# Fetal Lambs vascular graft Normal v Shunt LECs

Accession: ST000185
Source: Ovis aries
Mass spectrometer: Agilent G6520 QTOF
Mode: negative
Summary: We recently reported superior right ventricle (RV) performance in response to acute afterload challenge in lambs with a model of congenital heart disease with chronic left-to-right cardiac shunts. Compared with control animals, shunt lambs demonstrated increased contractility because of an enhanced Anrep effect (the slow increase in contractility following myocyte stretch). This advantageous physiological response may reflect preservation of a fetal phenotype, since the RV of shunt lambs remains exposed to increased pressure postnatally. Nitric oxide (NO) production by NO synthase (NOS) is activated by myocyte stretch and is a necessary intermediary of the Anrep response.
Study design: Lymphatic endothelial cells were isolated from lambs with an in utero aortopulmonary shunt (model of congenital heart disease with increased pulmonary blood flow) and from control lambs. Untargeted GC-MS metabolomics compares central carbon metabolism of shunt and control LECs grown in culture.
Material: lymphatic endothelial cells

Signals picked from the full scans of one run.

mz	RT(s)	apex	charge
283.160	167	6.6e3	-
387.186	167	5.8e3	-
130.087	169	4.9e5	1
819.518	169	4.4e4	1
843.517	169	4.4e4	1
867.517	169	4.4e4	1
865.502	169	3.3e4	1
845.532	169	2.6e4	1
869.531	169	2.4e4	1
841.503	169	2.3e4	1
821.532	170	3.1e4	1
795.518	170	1.5e4	1
817.503	170	1.4e4	1
793.503	170	7.8e3	1
797.533	171	1.6e4	1
771.518	172	6.9e3	-
421.226	173	7.1e4	1
773.533	174	2.2e4	1
775.547	174	1.2e4	-
478.293	174	8.3e3	-
337.205	174	5.9e3	1
465.303	175	1.8e4	-
307.194	175	7.7e3	1
118.076	175	7.1e3	-
526.291	175	6.9e3	-
464.312	175	5.9e3	-
747.518	176	3.2e4	-
500.278	176	2.4e4	1
524.277	176	1.1e4	1
293.179	177	2.3e4	1
309.172	177	6.7e3	-
373.174	178	1.2e4	-
349.206	178	7.9e3	-
339.199	179	1.4e4	1
279.163	179	7.7e3	1
480.308	179	6.0e3	-
116.072	180	1.1e6	-
265.147	180	4.9e4	1
465.290	180	1.8e4	-
325.184	182	4.3e4	1
365.342	182	1.3e4	1
367.356	182	6.9e3	1
117.075	183	6.4e4	-
311.167	183	3.6e4	1
369.120	183	9.5e3	-
467.302	183	9.5e3	1
339.325	183	8.8e3	1
387.325	183	7.1e3	1
341.269	183	6.0e3	-
337.310	185	9.3e3	1
311.295	186	2.3e4	1
297.149	186	1.7e4	-
359.294	186	6.9e3	1
223.100	187	7.1e3	-
243.062	187	6.1e3	-
331.263	189	2.8e4	1
309.279	189	9.9e3	1
283.265	190	7.2e5	1
327.233	190	4.1e4	1
209.085	190	2.6e4	-
307.262	190	8.0e3	1
329.248	191	5.1e4	1
885.551	192	1.1e5	1
303.233	192	7.2e4	1
305.247	192	3.6e4	1
871.535	192	7.0e3	1
281.249	193	2.4e5	1
883.534	193	1.8e4	1
280.236	193	9.6e3	-
271.227	194	1.1e4	1
248.972	195	1.8e4	-
301.217	195	1.3e4	1
249.014	195	9.8e3	-
279.232	196	4.2e4	-
255.233	197	4.1e5	1
267.232	197	8.4e3	1
557.287	197	7.1e3	1
555.272	198	1.3e4	1
241.217	198	1.3e4	-
533.287	198	6.1e3	1
239.127	199	7.6e3	-
253.217	200	2.2e4	-
243.196	200	7.2e3	-
227.201	201	2.3e4	1
168.066	201	9.7e3	-
277.146	204	7.5e3	1
187.007	205	2.7e4	1
299.258	205	1.1e4	1
199.169	207	1.1e4	1
269.213	207	8.8e3	-
172.991	208	2.7e4	1
297.244	208	1.7e4	-
157.037	208	7.0e3	1
433.331	210	1.0e4	-
293.176	211	3.0e4	1
221.022	211	8.7e3	-
277.148	211	6.6e3	-
207.008	211	6.5e3	-
171.138	213	1.1e4	1
269.210	213	7.5e3	1
